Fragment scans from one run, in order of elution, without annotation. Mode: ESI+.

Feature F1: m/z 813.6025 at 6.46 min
813.605 100
184.073 18
784.590 15
628.542 11
808.581 9
185.076 4
796.583 2
808.556 2
186.081 2
627.540 2
798.580 1
341.305 1
797.600 1

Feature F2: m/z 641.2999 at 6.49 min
641.300 100
267.263 24

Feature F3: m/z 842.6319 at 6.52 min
784.582 100
842.621 20
184.074 13

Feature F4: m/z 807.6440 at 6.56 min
184.072 100
748.492 6
785.589 6
185.076 5
786.588 4
784.581 3
624.497 3

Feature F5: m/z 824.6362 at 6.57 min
766.571 100
184.072 74
185.073 13
186.076 4
820.588 3
810.600 3
797.602 3

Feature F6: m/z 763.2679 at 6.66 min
184.074 100
185.077 30
186.078 12
125.000 4
86.098 2

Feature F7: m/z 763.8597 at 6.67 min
184.074 100
185.076 47
186.078 35
761.144 7
187.081 5
125.000 3

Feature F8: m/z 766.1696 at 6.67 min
625.518 100
184.073 32
580.538 12
185.078 8
186.080 8
341.304 6
580.565 6
187.080 3
763.547 3
581.533 2

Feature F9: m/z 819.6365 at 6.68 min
184.074 100
761.583 56
185.077 12
760.582 11
810.582 5
811.600 5

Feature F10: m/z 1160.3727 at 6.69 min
760.582 100
761.585 78
762.588 45
834.598 31
835.603 24
763.597 19
184.073 13
799.603 10
836.606 8
764.591 8
798.591 8
766.572 7
782.574 6
794.602 5

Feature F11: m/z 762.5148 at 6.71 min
184.073 100
185.076 31
186.077 11
125.000 4
760.135 3

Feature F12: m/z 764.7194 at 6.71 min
184.073 100
579.532 80
185.077 50
186.078 48
187.082 11
762.128 8
623.510 4
340.289 4

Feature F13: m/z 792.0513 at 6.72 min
184.072 100
606.552 64
760.585 32
650.518 22
651.530 13
606.591 12
762.579 9
732.490 9
628.571 6
578.522 6
732.525 4
186.071 4
124.997 3
86.098 2

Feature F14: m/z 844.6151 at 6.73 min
844.618 100
835.598 91
836.603 62
834.597 48
184.074 41
837.619 11
837.593 5
786.586 4
786.612 4
185.079 2

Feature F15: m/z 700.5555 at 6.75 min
337.273 100
364.260 39
559.505 24
460.280 5
279.268 5
266.282 5
682.511 2
438.295 2

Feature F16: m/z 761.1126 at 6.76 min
184.073 100
125.000 5
758.135 4
86.098 3

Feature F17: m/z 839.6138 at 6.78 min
839.618 100
184.073 14
834.598 14
810.597 8
185.077 6
186.076 5
579.521 2
651.534 1
524.374 1
187.083 1
752.551 1
654.549 1
550.328 1
781.598 1

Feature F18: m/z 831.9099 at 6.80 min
810.597 100
811.601 97
184.073 56
185.076 4
812.600 3
786.582 2

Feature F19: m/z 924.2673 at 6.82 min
924.268 100
355.070 42
429.087 31
371.100 28
889.231 19
445.119 17
341.020 12
281.052 6
503.102 5
297.083 4
267.002 3
519.136 3
359.029 3
223.063 3

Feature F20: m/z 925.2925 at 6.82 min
355.069 100
371.101 100
356.071 71
372.101 70
429.089 68
890.230 68
430.088 62
445.116 57
446.117 50
341.020 33
281.051 28
342.018 24
266.999 17
282.052 13

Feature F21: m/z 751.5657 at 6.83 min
362.277 100
361.274 93
610.524 67
390.278 55
391.282 55
733.543 12
388.291 12
485.276 12
387.290 8
484.280 6
330.277 6
465.301 6
609.530 5
203.176 5

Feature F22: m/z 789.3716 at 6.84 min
184.073 100
185.076 28
186.077 13
786.601 11
774.596 4
125.000 3
524.372 2
787.604 2

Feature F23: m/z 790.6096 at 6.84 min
790.610 100
184.073 13
185.076 6
186.077 6
605.538 2
787.596 1
187.080 1
774.596 1
124.997 1
777.629 1

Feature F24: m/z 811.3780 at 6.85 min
184.073 100
185.076 15
808.990 5
125.000 5
86.098 3

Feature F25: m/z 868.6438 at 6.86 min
810.598 100
184.072 14
868.649 7

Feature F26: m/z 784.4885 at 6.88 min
184.072 100
185.074 5
125.000 4

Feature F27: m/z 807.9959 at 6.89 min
786.598 100
787.601 97
184.073 47
185.076 4
788.605 3

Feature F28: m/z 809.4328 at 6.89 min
184.073 100
788.601 32
787.601 25
789.604 17
786.599 13
790.613 5
791.642 4
185.077 3
750.509 2

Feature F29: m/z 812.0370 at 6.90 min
184.073 100
185.076 24
808.991 6
125.000 6
86.097 2

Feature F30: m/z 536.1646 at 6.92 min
536.163 100
281.051 95
503.108 37
519.138 28
415.035 26
299.061 26
326.965 20
147.066 12
341.017 10
221.082 7
149.046 7
265.019 5
359.025 4
344.983 3

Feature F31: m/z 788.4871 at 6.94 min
184.073 100
185.076 23
186.077 7
124.999 4
786.071 3

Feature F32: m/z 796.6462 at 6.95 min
184.073 100
787.600 46
788.604 35
786.597 25
789.609 8
185.076 6
607.562 5
627.530 4
655.548 4

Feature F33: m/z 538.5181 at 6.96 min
283.050 100
505.107 80
281.051 74
521.139 57
417.034 56
282.051 36
328.966 23
301.060 20
299.063 17
343.018 16
147.065 12
149.045 11
326.971 10
300.062 9

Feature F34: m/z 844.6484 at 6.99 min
786.596 100
184.073 16

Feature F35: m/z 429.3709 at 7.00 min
429.370 100
165.092 22
109.106 4
411.365 4
177.090 3

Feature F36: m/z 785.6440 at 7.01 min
785.644 100
184.073 62
627.534 8
185.075 5
768.554 2
124.998 2
341.302 2

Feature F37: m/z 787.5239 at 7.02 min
184.074 100
185.076 12
125.000 3
785.067 3
744.566 2

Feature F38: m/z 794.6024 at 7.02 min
794.594 100
653.547 55
184.073 14

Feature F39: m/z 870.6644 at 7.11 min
812.614 100
870.662 21
184.074 12

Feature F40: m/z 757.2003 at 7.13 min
184.074 100
591.531 12

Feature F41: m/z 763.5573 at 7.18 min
184.073 100
185.076 15
124.999 3
761.157 3

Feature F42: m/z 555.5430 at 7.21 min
537.533 100
265.271 46
266.274 43
536.539 43
519.529 18
555.551 17
267.277 12
264.265 12
535.519 8
253.271 7
370.910 7
537.507 6
282.274 6
370.358 5

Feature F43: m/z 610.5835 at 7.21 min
575.492 100
337.276 44
338.278 23
313.260 19
339.307 13
355.044 11
312.258 8
311.253 8
135.116 5
593.500 4
593.520 4
340.291 3
339.272 3

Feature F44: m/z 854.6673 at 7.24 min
796.618 100
184.072 16
854.673 13

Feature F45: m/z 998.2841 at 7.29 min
998.285 100
355.070 26
371.101 26
429.089 19
445.119 17
963.249 12
503.107 8
341.019 7
281.052 6
519.140 3
297.083 2
266.999 2
359.028 2
299.063 2

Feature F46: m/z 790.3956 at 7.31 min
184.074 100
185.077 19
125.001 4
186.079 4

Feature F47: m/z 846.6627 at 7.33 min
788.613 100
184.074 27

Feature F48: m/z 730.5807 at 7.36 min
589.551 100
338.277 45
337.274 30
339.282 27
393.296 21
392.294 14
394.296 12
340.294 5
462.287 4
588.533 4
308.301 3
712.567 3
184.074 3
587.538 2

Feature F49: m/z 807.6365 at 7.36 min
807.629 100
748.555 20
624.565 12
184.073 7
579.535 3
720.557 1
666.585 1
185.076 1
579.512 1
627.584 1

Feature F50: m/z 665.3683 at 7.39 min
567.263 100
665.363 51
623.327 47
623.349 25
511.206 19
215.146 15
259.069 12
279.111 10
511.191 9
417.155 9
503.293 6
159.096 5
241.090 5
361.100 5

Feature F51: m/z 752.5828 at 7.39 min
361.274 100
392.292 59
611.538 37
484.279 11
307.300 7
294.313 4
203.182 4
466.329 3
269.226 3
330.278 3
734.562 3

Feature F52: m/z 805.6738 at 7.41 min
805.670 100
184.074 28
664.558 6
799.650 2
746.596 2
387.293 1
388.298 1
362.289 1
628.527 1
502.344 1
799.709 1
334.322 1
419.319 1
361.274 1

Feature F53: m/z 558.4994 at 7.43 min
523.473 100
285.242 30
558.504 18
313.276 17
541.500 8
313.263 6
239.230 4
523.514 3
211.208 3

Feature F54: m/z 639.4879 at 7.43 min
622.312 100
454.129 25
510.184 17
566.229 8
510.216 7
279.116 5
566.243 3
509.190 2

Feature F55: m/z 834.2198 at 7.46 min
834.221 100
184.073 64
650.582 35
355.071 33
775.654 32
371.101 26
774.565 26
774.591 25
185.075 15
445.118 11
281.050 9
429.083 8
341.017 7
186.077 5

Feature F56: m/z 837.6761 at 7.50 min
837.673 100
184.073 36
654.549 10
778.550 9
632.566 2
653.536 1
819.646 1
185.076 1
777.592 1
165.098 1
777.524 1
124.996 1

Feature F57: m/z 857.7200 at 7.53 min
799.663 100
184.074 26
857.710 19

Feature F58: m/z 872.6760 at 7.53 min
814.634 100
184.073 35
219.177 5
813.641 3
689.569 3
813.554 2

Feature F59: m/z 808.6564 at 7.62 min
184.074 100
790.652 99
628.603 48
262.254 27
625.515 21
749.500 16
610.588 10
749.607 10
750.635 10
603.537 9
264.276 9
522.362 8
264.264 7
185.077 6

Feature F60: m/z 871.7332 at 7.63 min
813.680 100
184.074 19
871.722 12
812.558 3
811.653 3

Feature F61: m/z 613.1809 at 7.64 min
613.184 100
357.068 34
577.510 29
358.073 20
356.073 17
339.287 11
338.280 9
221.081 7
355.061 7
223.079 7
315.278 6
282.056 5
269.002 5
268.002 5

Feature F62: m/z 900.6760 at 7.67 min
900.675 100
813.683 26
184.072 16
842.656 2
781.507 2
882.605 1
865.709 1
841.571 1
795.676 1
602.356 1
840.644 1
185.080 1

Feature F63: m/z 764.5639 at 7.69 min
764.553 100
579.537 26
102.127 10
579.515 7
579.556 5
184.073 4

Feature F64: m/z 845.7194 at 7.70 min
787.667 100
184.075 27
845.719 22
813.666 4
795.677 2

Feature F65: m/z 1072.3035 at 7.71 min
1072.302 100
371.101 19
355.070 18
429.086 13
445.119 13
1037.266 13
503.106 6
281.052 4
341.018 4
519.135 2
577.127 2
297.082 1
1021.227 1
415.039 1

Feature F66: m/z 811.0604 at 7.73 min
751.576 100
627.586 59
184.073 23
626.580 10
750.577 9
587.592 3

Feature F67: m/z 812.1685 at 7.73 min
184.073 100
812.163 42
809.647 38
752.586 30
787.662 26
810.641 20
628.583 13
788.675 13
652.602 12
776.591 11
750.584 9
751.574 8
626.568 7
810.664 7

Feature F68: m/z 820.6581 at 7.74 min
820.658 100
184.074 11
761.627 6
586.587 3
762.590 3
605.607 2
641.628 2
612.595 2
793.562 2
791.127 2
636.617 2
637.614 1
818.028 1
185.075 1

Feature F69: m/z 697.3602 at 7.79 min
697.368 100
582.544 13
340.012 11
323.329 7
581.546 3
580.534 2

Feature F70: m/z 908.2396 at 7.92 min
908.233 100
355.068 28
371.101 27
445.117 16
429.086 13
341.018 6
281.053 5
297.082 3
223.064 2
299.062 2
519.137 2
266.995 2
503.106 2
415.043 2

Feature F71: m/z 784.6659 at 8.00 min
766.651 100
184.073 58
604.598 54
784.657 37
264.268 20
586.583 17
643.594 10
236.236 9
219.173 5
622.610 5
588.595 3
339.286 3
282.278 3
782.127 3

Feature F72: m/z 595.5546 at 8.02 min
577.573 100
577.516 40
313.275 30
339.291 27
264.267 22
265.273 17
370.353 15
559.563 14
576.564 9
369.355 7
237.241 6
236.240 5
547.552 5
254.251 3

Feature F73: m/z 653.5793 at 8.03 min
653.581 100
59.063 42
618.546 4
635.629 3
620.519 3
635.597 1
57.072 1

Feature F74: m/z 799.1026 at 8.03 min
391.287 100
618.611 99
780.688 67
780.651 61
606.597 58
657.591 42
264.261 40
278.287 35
279.169 29
549.467 27
525.414 27
493.391 26
149.022 23
465.350 20

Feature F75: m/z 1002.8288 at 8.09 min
391.283 100
577.516 73
612.555 43
1002.825 18
149.023 12
339.289 7
313.273 6
279.157 6
595.531 5
167.033 4
261.147 4
408.313 3

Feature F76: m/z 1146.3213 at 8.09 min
1146.321 100
371.101 18
355.069 18
1111.284 16
429.088 15
445.119 14
503.106 6
341.017 4
281.051 4
519.139 3
577.124 1
1095.250 1
221.084 1
297.082 1

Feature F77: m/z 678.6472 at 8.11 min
678.645 100
379.285 12
59.063 11
580.531 10
88.111 9
661.436 6
489.403 5
661.506 5
660.623 5
198.083 3
271.220 2
262.261 2
102.127 2
89.061 2

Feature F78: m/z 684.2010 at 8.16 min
684.200 100
429.087 31
341.019 23
355.068 12
221.084 6
281.051 4
359.028 4
207.033 3
266.999 3
324.988 2
295.097 2
400.981 2
285.008 1
149.044 1

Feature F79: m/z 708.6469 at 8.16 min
88.113 100
708.649 53
667.227 20
690.538 7
88.081 4

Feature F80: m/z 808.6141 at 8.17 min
184.073 100
389.305 85
667.592 77
420.325 43
752.545 20
749.544 13
512.320 11
361.275 9
749.486 7
625.529 6
307.304 4

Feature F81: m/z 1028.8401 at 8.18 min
603.532 100
391.284 73
638.569 67
339.289 15
1028.837 14
149.023 7
621.545 7
279.159 5
261.147 3
341.307 3
167.034 2
337.273 2

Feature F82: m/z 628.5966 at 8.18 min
628.600 100
262.253 41
371.101 31
264.266 21
593.553 20
355.068 15
341.017 8
281.054 7
593.529 4
283.042 3
282.271 3
264.250 3
223.080 3
355.082 3

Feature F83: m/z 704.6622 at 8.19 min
704.660 100
184.073 35
59.063 16
355.081 4
281.054 4
87.101 2

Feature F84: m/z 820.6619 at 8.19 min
820.665 100
184.074 12
185.073 4
186.083 3
762.576 2
762.602 2
815.715 1
187.081 1

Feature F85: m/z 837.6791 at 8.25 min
837.676 100
778.602 24
654.611 13

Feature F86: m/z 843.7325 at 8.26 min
184.072 100
185.076 25
785.578 22
453.334 16
633.635 13
825.689 10
746.549 9
632.635 8
813.630 8
785.655 7
186.073 7
527.343 6
495.408 4
814.117 4

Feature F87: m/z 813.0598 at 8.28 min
794.680 100
184.073 58
632.629 35
614.613 16
278.280 16
264.269 9
252.266 9
632.652 8
650.646 5
185.074 5
809.624 4
264.258 3
633.626 3
124.998 3

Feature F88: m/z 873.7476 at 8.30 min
815.699 100
184.073 18
873.746 16
786.605 2

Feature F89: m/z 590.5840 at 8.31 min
590.582 100
236.238 35
200.235 14
250.252 14
254.248 8
572.588 6
59.064 5
369.360 3
264.273 3
573.403 3
224.232 3
588.713 3
573.387 2
560.567 2

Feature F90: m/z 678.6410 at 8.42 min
660.623 100
642.612 32
278.281 29
642.652 11
337.276 11
296.296 8
643.559 8
266.284 7
381.336 7
630.625 6
278.262 6
661.532 5
630.597 5
580.527 5

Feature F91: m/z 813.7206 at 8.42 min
795.684 100
633.631 38
264.267 16
184.073 12
615.623 10
265.271 10
632.630 6
651.644 4
614.622 3
672.635 2
282.277 2

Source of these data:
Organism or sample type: Homo sapiens
Study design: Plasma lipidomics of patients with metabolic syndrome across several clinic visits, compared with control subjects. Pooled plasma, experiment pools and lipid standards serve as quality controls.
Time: visit 3
Clinical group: metabolic syndrome
Material: plasma
Data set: Metabolomics Workbench ST000663 - GNPS - Metabolic Syndrome Plasma Lipidomics
Keywords: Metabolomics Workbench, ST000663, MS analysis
